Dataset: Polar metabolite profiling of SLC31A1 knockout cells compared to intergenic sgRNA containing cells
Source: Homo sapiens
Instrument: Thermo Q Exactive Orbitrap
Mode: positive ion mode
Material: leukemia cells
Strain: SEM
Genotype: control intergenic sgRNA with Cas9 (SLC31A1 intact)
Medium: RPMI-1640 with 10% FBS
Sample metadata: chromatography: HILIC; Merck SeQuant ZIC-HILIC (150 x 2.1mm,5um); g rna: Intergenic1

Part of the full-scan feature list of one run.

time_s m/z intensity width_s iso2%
179 205.090 2.9e5 10 -
179 761.990 2.3e5 22 -
179 268.129 2.3e5 17 -
179 251.016 2.3e5 8 -
180 152.047 1.0e6 147 -
180 119.060 8.1e5 15 -
180 124.039 6.9e5 22 -
180 197.044 6.2e5 16 -
180 139.050 5.1e5 26 -
180 229.034 2.6e5 9 -
181 129.075 1.2e6 9 -
181 272.076 9.1e5 16 -
181 166.050 8.4e5 39 -
181 220.081 5.8e5 13 -
181 358.112 5.7e5 16 -
181 154.044 3.8e5 75 -
181 310.068 3.1e5 31 -
181 235.080 3.0e5 18 -
181 235.107 2.9e5 40 -
181 160.097 2.7e5 23 -
181 361.015 2.6e5 15 -
181 350.113 2.4e5 14 -
181 192.069 2.4e5 15 -
182 299.123 1.4e6 16 -
182 237.087 9.7e5 32 -
182 155.029 8.2e5 7 -
182 141.102 7.4e5 12 -
182 343.005 7.4e5 15 -
182 254.065 6.8e5 25 -
182 208.060 5.6e5 24 -
182 309.108 2.4e5 54 -
182 216.106 2.4e5 28 -
182 260.076 2.3e5 21 -
182 282.206 2.3e5 5 -
182 151.039 2.2e5 34 -
183 281.113 2.1e6 15 -
183 90.055 2.0e6 13 -
183 212.102 9.2e5 29 -
183 227.055 6.0e5 15 -
183 170.092 4.4e5 14 -
183 167.093 4.0e5 12 -
183 382.997 3.6e5 17 -
183 326.060 3.0e5 13 -
183 400.243 2.8e5 111 -
183 306.118 2.7e5 15 -
183 157.069 2.7e5 28 -
183 241.070 2.5e5 26 -
185 187.108 1.9e6 12 -
185 255.097 1.8e6 18 -
185 112.039 1.4e6 10 -
185 267.097 1.1e6 41 -
185 140.082 9.9e5 16 -
185 199.071 6.9e5 30 -
185 321.106 3.2e5 12 -
185 254.113 2.8e5 36 -
185 326.087 2.4e5 30 -
186 146.980 7.2e5 17 -
186 181.097 6.8e5 20 -
186 352.059 6.8e5 25 -
186 194.045 6.3e5 28 -
186 259.045 5.9e5 14 -
186 97.040 5.2e5 9 -
186 300.107 3.4e5 30 -
186 396.085 3.3e5 17 -
186 162.055 2.6e5 23 -
186 138.102 2.5e5 14 -
186 190.050 2.3e5 81 -
187 239.102 2.3e6 15 -
187 144.982 1.6e6 17 -
187 270.315 1.0e6 49 -
187 181.049 5.8e5 12 -
187 246.170 5.6e5 16 -
187 217.064 2.9e5 20 -
187 213.095 2.6e5 5 -
187 252.050 2.4e5 15 -
187 281.026 2.3e5 7 -
187 189.066 2.3e5 9 -
187 145.043 2.2e5 26 -
188 97.076 1.5e6 12 -
188 225.087 8.5e5 58 -
188 355.063 7.0e5 15 -
188 164.082 6.9e5 12 -
188 270.097 6.8e5 26 -
188 179.104 3.3e5 10 -
189 188.092 9.2e5 26 -
189 138.079 6.7e5 12 -
189 132.065 4.0e5 13 -
189 248.134 3.9e5 17 -
189 240.098 3.5e5 20 -
189 214.107 3.1e5 53 -
189 238.107 2.9e5 15 -
189 136.076 2.6e5 25 -
189 529.234 2.3e5 31 -
190 180.065 2.1e6 37 -
190 102.055 1.2e6 60 -
190 125.096 9.0e5 17 -
190 157.170 6.6e5 44 -
190 297.107 5.8e5 23 -
190 314.086 5.7e5 20 -
190 164.070 3.8e5 24 -
